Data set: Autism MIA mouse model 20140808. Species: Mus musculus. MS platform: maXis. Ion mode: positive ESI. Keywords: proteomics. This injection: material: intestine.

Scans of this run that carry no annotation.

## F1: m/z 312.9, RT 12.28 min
**mid [10–40 %]** 122.4 / 182.1 / 196.9 / 230.9 / 232.9 / 235.1 / 236.9 / 238.9 / 242.5 / 246.9 / 260.9 / 265.9 / 270.9 / 271.0 / 272.4 / 274.4 / 274.9 / 281.1 / 284.1 / 286.9 / 291.9 / 291.9 / 293.1 / 296.9 / 300.4
**high [> 40 %]** 276.9 / 294.9 / 312.9

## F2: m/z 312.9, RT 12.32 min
**mid [10–40 %]** 61.2 / 143.0 / 152.3 / 156.9 / 156.9 / 196.9 / 213.1 / 214.9 / 219.0 / 220.0 / 245.4 / 260.9 / 260.9 / 268.9 / 269.9 / 269.9 / 270.9 / 274.1 / 277.9 / 279.9 / 287.9 / 299.9 / 312.9
**high [> 40 %]** 258.9 / 276.9 / 294.9 / 296.9 / 310.2

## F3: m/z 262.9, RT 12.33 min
**mid [10–40 %]** 125.9 / 134.5 / 134.5 / 144.7 / 164.6 / 171.7 / 175.0 / 193.3 / 194.9 / 201.0 / 211.9 / 226.9 / 230.9 / 241.6 / 263.2
**high [> 40 %]** 129.1 / 184.0 / 198.9 / 208.4 / 214.9 / 216.9 / 219.9 / 227.9 / 235.0 / 244.9 / 246.1 / 261.1 / 262.9

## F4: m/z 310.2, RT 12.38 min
**mid [10–40 %]** 52.9 / 195.1 / 200.0 / 212.9 / 230.9 / 267.0 / 270.9 / 286.9 / 300.4
**high [> 40 %]** 94.3 / 108.2 / 158.5 / 162.4 / 217.0 / 232.9 / 234.9 / 253.6 / 260.9 / 269.9 / 276.9 / 277.5 / 291.4 / 292.9 / 294.9 / 295.0 / 296.6 / 303.6 / 310.2

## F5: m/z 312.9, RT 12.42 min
**mid [10–40 %]** 67.2 / 180.9 / 182.5 / 233.0 / 243.0 / 248.9 / 251.9 / 254.0 / 258.9 / 260.9 / 260.9 / 262.9 / 263.9 / 264.4 / 267.5 / 270.9 / 273.9 / 277.9 / 290.9 / 294.3 / 296.9 / 299.9 / 300.9 / 309.9
**high [> 40 %]** 276.9 / 294.9 / 295.9 / 312.9

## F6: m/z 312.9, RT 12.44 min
**mid [10–40 %]** 181.1 / 183.1 / 232.9 / 233.9 / 239.9 / 258.9 / 258.9 / 259.9 / 260.9 / 263.1 / 263.6 / 269.9 / 270.6 / 272.4 / 282.9 / 290.4 / 293.9 / 299.0 / 299.4 / 299.9 / 300.4 / 301.9 / 305.4 / 311.2 / 312.9
**high [> 40 %]** 276.9 / 290.9 / 294.9

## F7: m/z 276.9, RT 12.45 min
**mid [10–40 %]** 119.5 / 134.9 / 171.0 / 199.0 / 199.9 / 200.9 / 201.0 / 216.9 / 217.0 / 222.9 / 230.9 / 233.4 / 239.9 / 243.6 / 249.0 / 249.4 / 252.9 / 255.0 / 258.0 / 258.9 / 259.1 / 262.9 / 266.4 / 277.2
**high [> 40 %]** 55.7 / 180.9 / 198.9 / 235.0

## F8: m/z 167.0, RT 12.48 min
**mid [10–40 %]** 101.2 / 116.9 / 126.0 / 126.0 / 126.0 / 134.9 / 136.0 / 136.9 / 143.2 / 146.0 / 167.0
**high [> 40 %]** 99.0 / 107.0 / 125.0 / 134.0 / 135.0 / 136.5 / 143.0 / 143.5 / 144.0 / 163.0

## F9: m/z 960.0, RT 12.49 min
**low [≤ 10 %]** 72.3 / 126.8 / 141.7 / 165.3 / 425.3 / 642.7 / 761.2 / 774.6 / 806.7 / 920.7 / 921.4 / 945.1
**mid [10–40 %]** 242.5 / 770.6 / 780.7 / 902.1 / 958.0
**high [> 40 %]** 960.0

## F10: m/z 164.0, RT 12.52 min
**mid [10–40 %]** 90.2 / 104.7 / 107.0 / 114.5 / 116.0 / 116.5 / 123.0 / 125.0 / 125.5 / 126.0 / 131.2 / 133.9 / 134.5 / 134.9 / 135.0 / 136.9 / 143.0 / 144.0 / 145.5 / 146.0 / 146.9 / 148.6 / 155.0 / 155.5 / 156.0
**high [> 40 %]** 98.0 / 134.0 / 143.0

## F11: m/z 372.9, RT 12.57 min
**mid [10–40 %]** 86.6 / 104.0 / 152.9 / 181.0 / 193.0 / 196.9 / 216.9 / 229.1 / 257.0 / 260.4 / 262.9 / 269.9 / 308.1 / 318.9 / 328.9 / 336.2 / 336.9 / 337.1 / 337.9 / 337.9 / 346.9 / 352.9 / 356.9 / 361.9 / 365.3 / 372.9 / 373.2
**high [> 40 %]** 354.9

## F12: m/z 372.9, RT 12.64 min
**mid [10–40 %]** 106.7 / 116.1 / 138.0 / 195.0 / 212.9 / 230.9 / 251.1 / 272.9 / 285.9 / 293.5 / 299.9 / 310.4 / 318.9 / 318.9 / 320.0 / 320.4 / 333.9 / 336.8 / 336.9 / 341.9 / 346.9 / 347.9 / 355.9 / 356.2 / 356.9 / 368.9
**high [> 40 %]** 354.9 / 372.9

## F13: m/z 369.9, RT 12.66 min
**mid [10–40 %]** 59.7 / 121.1 / 148.3 / 280.9 / 299.9 / 306.0 / 308.9 / 312.1 / 318.9 / 325.9 / 328.9 / 329.2 / 329.4 / 329.5 / 333.4 / 334.9 / 338.9 / 339.9 / 350.9 / 354.4 / 359.2
**high [> 40 %]** 186.9 / 195.0 / 221.0 / 335.9 / 336.9 / 350.4 / 354.9

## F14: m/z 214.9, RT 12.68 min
**mid [10–40 %]** 108.0 / 116.0 / 125.5 / 126.0 / 134.5 / 134.9 / 135.0 / 136.0 / 136.0 / 136.9 / 141.4 / 143.0 / 143.5 / 144.5 / 153.0 / 156.0 / 170.5 / 173.5 / 173.9 / 174.5 / 185.0 / 192.0 / 196.5 / 199.1 / 215.1
**high [> 40 %]** 107.0 / 125.0 / 134.0

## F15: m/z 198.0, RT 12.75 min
**mid [10–40 %]** 54.4 / 63.7 / 88.7 / 106.3 / 113.3 / 113.9 / 117.0 / 123.0 / 132.6 / 134.9 / 136.9 / 139.0 / 141.5 / 154.4 / 155.0 / 160.9 / 161.0 / 163.9 / 173.5 / 177.0 / 180.0 / 183.0 / 193.5 / 194.0
**high [> 40 %]** 120.9 / 157.0 / 175.0 / 176.0

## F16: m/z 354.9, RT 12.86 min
**mid [10–40 %]** 53.7 / 178.2 / 194.9 / 194.9 / 224.1 / 230.9 / 253.0 / 258.9 / 277.9 / 279.9 / 297.9 / 300.1 / 301.7 / 302.9 / 304.4 / 308.9 / 309.4 / 322.4 / 325.9 / 331.9 / 336.9 / 340.9
**high [> 40 %]** 212.9 / 276.9 / 280.4 / 290.2 / 323.8 / 330.9

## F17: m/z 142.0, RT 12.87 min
**low [≤ 10 %]** 45.7
**mid [10–40 %]** 98.0 / 100.9 / 115.0 / 117.0 / 121.4 / 122.5 / 125.0 / 126.0 / 132.9
**high [> 40 %]** 63.0 / 90.5 / 114.0 / 114.0 / 131.5 / 134.0

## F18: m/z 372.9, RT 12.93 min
**mid [10–40 %]** 150.8 / 196.0 / 199.0 / 243.1 / 261.4 / 274.4 / 276.8 / 290.9 / 292.9 / 311.5 / 313.2 / 315.9 / 318.9 / 334.9 / 339.0 / 339.9 / 346.9 / 353.9 / 362.8
**high [> 40 %]** 236.9 / 276.9 / 308.9 / 311.9 / 312.9 / 336.9 / 354.9 / 355.9 / 372.9

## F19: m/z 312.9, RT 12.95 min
**mid [10–40 %]** 82.1 / 153.7 / 177.4 / 195.9 / 221.9 / 227.3 / 233.9 / 234.4 / 242.1 / 253.4 / 258.9 / 261.9 / 265.9 / 266.0 / 282.9 / 288.9 / 291.4 / 292.9 / 295.9 / 296.9 / 300.9 / 301.5 / 309.4 / 311.1 / 312.9
**high [> 40 %]** 276.9 / 277.9 / 294.9

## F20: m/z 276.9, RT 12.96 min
**mid [10–40 %]** 68.2 / 131.1 / 143.1 / 164.0 / 177.0 / 201.0 / 202.0 / 217.0 / 223.9 / 230.9 / 235.0 / 235.2 / 235.4 / 235.9 / 237.0 / 248.9 / 251.5 / 253.9 / 258.0 / 259.1 / 272.9 / 276.9
**high [> 40 %]** 134.9 / 153.0 / 162.9 / 181.0 / 198.9 / 235.0

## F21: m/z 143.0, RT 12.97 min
**low [≤ 10 %]** 86.1
**mid [10–40 %]** 53.6 / 58.5 / 107.0 / 108.8 / 114.5 / 125.5 / 126.0 / 129.0 / 139.0 / 143.0
**high [> 40 %]** 106.4 / 116.0 / 125.0 / 134.0

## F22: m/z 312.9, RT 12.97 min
**mid [10–40 %]** 132.2 / 156.3 / 232.6 / 255.6 / 268.9 / 269.9 / 271.9 / 272.9 / 274.9 / 278.9 / 288.9 / 289.9 / 292.4 / 292.9 / 295.9 / 298.0 / 313.1
**high [> 40 %]** 139.2 / 156.9 / 199.2 / 214.1 / 258.9 / 276.9 / 276.9 / 294.9 / 296.9 / 305.4 / 312.9

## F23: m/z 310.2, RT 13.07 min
**mid [10–40 %]** 129.7 / 130.2 / 153.0 / 158.8 / 158.9 / 182.9 / 215.9 / 221.9 / 228.9 / 233.9 / 239.9 / 252.4 / 254.9 / 258.9 / 260.1 / 260.9 / 269.0 / 272.9 / 277.9 / 282.9 / 286.9 / 287.9 / 295.0 / 296.3 / 299.9
**high [> 40 %]** 276.9 / 294.9 / 310.2

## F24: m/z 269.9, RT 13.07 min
**mid [10–40 %]** 137.0 / 144.0 / 153.0 / 153.1 / 180.9 / 188.9 / 194.9 / 255.2
**high [> 40 %]** 46.9 / 114.0 / 127.1 / 175.0 / 182.1 / 182.9 / 199.5 / 204.9 / 206.9 / 209.0 / 212.9 / 217.1 / 224.5 / 232.0 / 234.4 / 238.9 / 246.9 / 257.9 / 261.4 / 269.9

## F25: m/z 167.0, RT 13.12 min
**mid [10–40 %]** 76.6 / 118.0 / 127.0 / 134.9 / 150.1 / 155.0 / 156.0 / 162.0 / 164.0
**high [> 40 %]** 107.0 / 126.0 / 126.0 / 127.5 / 128.5 / 130.1 / 134.0 / 135.0 / 136.0 / 136.5 / 143.0 / 143.5 / 144.0 / 145.0 / 147.0 / 148.0 / 155.0 / 158.2 / 165.0

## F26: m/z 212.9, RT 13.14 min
**mid [10–40 %]** 71.6 / 107.0 / 112.1 / 114.4 / 116.0 / 125.5 / 126.9 / 134.5 / 134.5 / 134.9 / 135.5 / 143.0 / 143.5 / 144.0 / 155.0 / 163.0 / 164.0 / 166.0 / 167.0 / 167.0 / 173.0 / 174.0 / 182.0 / 185.0 / 195.0 / 213.0
**high [> 40 %]** 125.0 / 134.0

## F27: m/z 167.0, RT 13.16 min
**high [> 40 %]** 91.0 / 98.0 / 99.0 / 100.0 / 106.1 / 107.0 / 112.6 / 117.0 / 118.5 / 118.9 / 122.0 / 126.0 / 129.0 / 130.2 / 134.0 / 135.0 / 142.8 / 143.0 / 143.5 / 144.0 / 145.5 / 149.0 / 150.1 / 153.0 / 157.5 / 159.0 / 163.0 / 165.0

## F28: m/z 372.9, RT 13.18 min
**mid [10–40 %]** 74.4 / 182.9 / 212.9 / 214.9 / 222.0 / 249.9 / 276.4 / 277.0 / 289.1 / 298.9 / 310.6 / 331.0 / 337.9 / 342.9 / 342.9 / 348.9
**high [> 40 %]** 144.9 / 290.0 / 290.9 / 290.9 / 318.9 / 327.9 / 329.9 / 336.9 / 343.1 / 354.9 / 355.9 / 356.9

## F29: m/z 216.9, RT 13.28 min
**low [≤ 10 %]** 86.0 / 116.9 / 156.8 / 158.0 / 184.9
**mid [10–40 %]** 118.9 / 126.9 / 129.0 / 134.9 / 137.0 / 139.1 / 153.0 / 156.6 / 157.0 / 162.9 / 163.0 / 168.9 / 172.9 / 175.0 / 177.3 / 182.9 / 183.9 / 194.0 / 195.5 / 201.0 / 210.0
**high [> 40 %]** 193.0

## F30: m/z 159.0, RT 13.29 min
**mid [10–40 %]** 66.7 / 88.9 / 107.0 / 110.0 / 112.9 / 114.0 / 116.0 / 117.0 / 118.5 / 126.0 / 127.0 / 129.0 / 134.0 / 134.1 / 134.5 / 135.0 / 136.5 / 137.5 / 143.0 / 143.5 / 143.5 / 153.0
**high [> 40 %]** 98.0 / 125.0 / 125.5 / 134.0 / 134.9 / 144.0

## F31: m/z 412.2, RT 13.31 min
**mid [10–40 %]** 184.1 / 187.1 / 196.8 / 207.1 / 299.1 / 315.7 / 322.1 / 343.2 / 353.6 / 354.8 / 356.8 / 369.1 / 372.4 / 373.9 / 380.1 / 382.9 / 386.7 / 392.2 / 393.8 / 399.2 / 402.2 / 402.2 / 404.2 / 407.9 / 409.7 / 409.9 / 410.5
**high [> 40 %]** 412.2

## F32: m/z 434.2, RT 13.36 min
**high [> 40 %]** 248.6 / 272.9 / 277.0 / 281.4 / 315.1 / 329.5 / 339.1 / 341.9 / 344.9 / 356.7 / 368.0 / 379.1 / 379.2 / 381.2 / 399.5 / 404.4 / 414.8 / 416.8 / 416.9 / 417.9 / 418.5 / 423.5 / 424.9 / 429.2 / 430.1 / 432.7 / 433.9 / 433.9

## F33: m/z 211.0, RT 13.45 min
**high [> 40 %]** 98.0 / 104.1 / 106.9 / 107.0 / 118.1 / 120.9 / 125.0 / 126.0 / 134.0 / 134.9 / 135.0 / 146.1 / 151.0 / 153.9 / 157.0 / 164.0 / 165.0 / 167.1 / 168.9 / 169.0 / 175.0 / 175.0 / 178.6 / 185.0 / 192.1 / 193.0 / 211.0 / 211.1

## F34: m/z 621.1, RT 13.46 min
**mid [10–40 %]** 247.0 / 489.3 / 576.1
**high [> 40 %]** 53.6 / 65.3 / 72.8 / 94.6 / 137.0 / 151.5 / 193.0 / 220.1 / 239.0 / 261.0 / 261.0 / 266.0 / 305.1 / 311.0 / 326.2 / 329.0 / 332.9 / 371.0 / 379.1 / 380.5 / 490.7 / 523.0 / 545.7 / 584.1 / 618.3

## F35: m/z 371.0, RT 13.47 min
**mid [10–40 %]** 68.8 / 113.1 / 148.1 / 161.2 / 165.0 / 167.1 / 172.2 / 211.0 / 213.6 / 221.0 / 221.1 / 225.1 / 230.1 / 239.0 / 257.0 / 273.5 / 282.2 / 292.8 / 302.7 / 318.2 / 335.2 / 336.9 / 347.5 / 354.9 / 354.9 / 359.7 / 371.1
**high [> 40 %]** 221.0

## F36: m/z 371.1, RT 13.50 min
**high [> 40 %]** 130.1 / 136.1 / 147.1 / 152.1 / 183.8 / 197.1 / 198.1 / 205.1 / 221.0 / 224.0 / 226.5 / 228.1 / 239.0 / 250.1 / 302.0 / 315.1 / 325.1 / 335.9 / 337.8 / 338.5 / 341.2 / 346.9 / 354.9 / 357.8 / 362.2 / 363.7 / 366.8 / 367.5

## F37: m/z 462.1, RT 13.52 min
**high [> 40 %]** 53.2 / 65.1 / 115.1 / 127.1 / 136.1 / 136.1 / 137.0 / 137.1 / 185.1 / 191.0 / 195.1 / 257.0 / 270.9 / 288.0 / 292.6 / 337.2 / 341.6 / 380.7 / 389.3 / 390.9 / 398.4 / 399.1 / 399.2 / 408.3 / 410.5 / 422.6 / 459.9 / 462.2

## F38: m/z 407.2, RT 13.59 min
**mid [10–40 %]** 112.1 / 116.1 / 152.1 / 240.9 / 250.2 / 287.1 / 309.0 / 316.1 / 347.1 / 347.9 / 347.9 / 365.5 / 379.9 / 389.5 / 389.6 / 405.2 / 405.2 / 406.9
**high [> 40 %]** 213.1 / 273.1 / 311.6 / 325.1 / 329.9 / 346.9 / 349.1 / 352.5 / 404.5 / 407.2

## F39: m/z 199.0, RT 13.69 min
**mid [10–40 %]** 59.7 / 64.4 / 83.9 / 93.9 / 95.5 / 120.1 / 121.0 / 128.0 / 131.9 / 134.9 / 139.0 / 149.0 / 151.0 / 153.0 / 159.4 / 160.9 / 165.4 / 167.0 / 171.0 / 173.1 / 174.0 / 183.0 / 187.1 / 196.9 / 199.0
**high [> 40 %]** 157.0 / 175.0 / 180.0

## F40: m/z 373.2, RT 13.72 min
**high [> 40 %]** 129.1 / 136.1 / 155.1 / 180.9 / 202.9 / 211.8 / 224.1 / 227.0 / 251.1 / 258.6 / 261.1 / 268.1 / 271.7 / 284.0 / 299.7 / 303.5 / 317.1 / 332.8 / 335.4 / 336.1 / 336.7 / 339.7 / 340.2 / 346.1 / 350.2 / 352.2 / 354.9 / 355.9

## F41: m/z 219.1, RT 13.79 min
**mid [10–40 %]** 105.9 / 109.1 / 136.9 / 140.0 / 158.9 / 171.0 / 171.9 / 195.0 / 199.0 / 199.9 / 217.0
**high [> 40 %]** 112.6 / 132.1 / 135.1 / 171.0 / 171.6 / 173.1 / 173.9 / 175.0 / 175.9 / 176.4 / 178.1 / 180.9 / 193.0 / 193.0 / 205.0 / 214.3 / 219.1

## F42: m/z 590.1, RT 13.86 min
**mid [10–40 %]** 77.2 / 90.2 / 111.1 / 113.0 / 120.7 / 136.1 / 153.1 / 153.1 / 181.1 / 227.1 / 229.1 / 243.1 / 270.1 / 422.1 / 440.9 / 501.6 / 507.0 / 526.6 / 530.8 / 535.6 / 545.1 / 558.3 / 578.0 / 583.7 / 587.0 / 588.3
**high [> 40 %]** 135.0 / 152.1

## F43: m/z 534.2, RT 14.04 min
**mid [10–40 %]** 130.1 / 138.6 / 166.1 / 172.0 / 251.1 / 260.0 / 293.5 / 335.7 / 370.1 / 370.2 / 436.3 / 480.7 / 485.6 / 494.8 / 522.8 / 534.3
**high [> 40 %]** 114.4 / 222.0 / 263.1 / 305.1 / 369.1 / 418.8 / 419.7 / 447.2 / 470.4 / 476.2 / 509.3 / 532.2

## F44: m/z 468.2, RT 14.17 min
**mid [10–40 %]** 152.1 / 173.1 / 210.1 / 292.9 / 295.1 / 302.0 / 325.2 / 334.9 / 359.5 / 407.1 / 409.9 / 424.5 / 440.1 / 443.8 / 446.6 / 449.2 / 456.7 / 457.5 / 461.5 / 466.7 / 468.1
**high [> 40 %]** 155.1 / 249.0 / 401.9 / 460.9 / 465.4 / 468.0 / 468.2

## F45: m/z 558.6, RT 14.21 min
**mid [10–40 %]** 130.0 / 150.1 / 155.1 / 210.1 / 298.1 / 330.2 / 338.0 / 353.2 / 369.2 / 371.6 / 375.5 / 436.2 / 442.5 / 446.2 / 453.3 / 496.8 / 497.4 / 502.9 / 505.9 / 506.7 / 521.0 / 537.9 / 542.8 / 547.9 / 555.3 / 556.9
**high [> 40 %]** 325.2 / 413.2

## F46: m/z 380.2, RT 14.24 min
**high [> 40 %]** 136.1 / 152.1 / 161.1 / 173.1 / 187.1 / 213.2 / 217.1 / 217.1 / 227.1 / 264.0 / 292.1 / 308.7 / 317.1 / 318.9 / 325.1 / 327.8 / 330.9 / 337.9 / 345.1 / 348.5 / 349.2 / 350.9 / 355.2 / 362.7 / 363.0 / 368.2 / 377.6 / 380.2

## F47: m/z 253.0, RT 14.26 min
**mid [10–40 %]** 63.0 / 75.2 / 78.3 / 98.0 / 120.1 / 134.9 / 137.0 / 187.9 / 188.8 / 198.1 / 199.9 / 201.4 / 214.4 / 217.9 / 218.9 / 220.2 / 222.6 / 226.1 / 230.9 / 233.0 / 236.0 / 237.0 / 238.4 / 242.4
**high [> 40 %]** 198.9 / 216.9 / 235.0 / 253.0

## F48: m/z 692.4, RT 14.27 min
**mid [10–40 %]** 187.1 / 209.2 / 328.1 / 375.2 / 408.2 / 424.8 / 455.9 / 521.7 / 573.7 / 584.3 / 588.8 / 597.8 / 619.2 / 619.7 / 663.2 / 676.0 / 684.2 / 688.4 / 690.3
**high [> 40 %]** 240.1 / 360.1 / 479.3 / 567.5 / 688.9 / 690.6 / 692.1 / 692.4 / 692.7

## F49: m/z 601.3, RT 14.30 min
**mid [10–40 %]** 111.1 / 126.1 / 152.1 / 410.2 / 458.2 / 463.9 / 485.2 / 519.8 / 522.2 / 537.6 / 597.8
**high [> 40 %]** 195.1 / 203.1 / 240.1 / 310.2 / 424.7 / 438.2 / 446.6 / 457.1 / 461.7 / 501.6 / 541.3 / 572.2 / 572.8 / 598.0 / 598.6 / 601.3 / 601.4

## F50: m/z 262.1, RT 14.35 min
**mid [10–40 %]** 143.0 / 180.1 / 251.9
**high [> 40 %]** 121.1 / 130.4 / 132.1 / 150.0 / 152.1 / 153.7 / 164.0 / 166.1 / 169.0 / 185.6 / 190.4 / 198.9 / 199.9 / 232.4 / 233.4 / 234.1 / 238.0 / 238.9 / 241.9 / 242.2 / 243.1 / 246.0 / 253.1 / 255.1 / 260.2

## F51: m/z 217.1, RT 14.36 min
**mid [10–40 %]** 92.4 / 95.1 / 96.9 / 98.0 / 104.4 / 106.9 / 107.0 / 118.6 / 128.0 / 142.0 / 144.0 / 144.1 / 157.1 / 160.0 / 168.5 / 172.0 / 172.1 / 181.0 / 187.9 / 193.0 / 193.9 / 200.1 / 201.1 / 201.9
**high [> 40 %]** 131.1 / 212.6 / 215.1 / 217.1
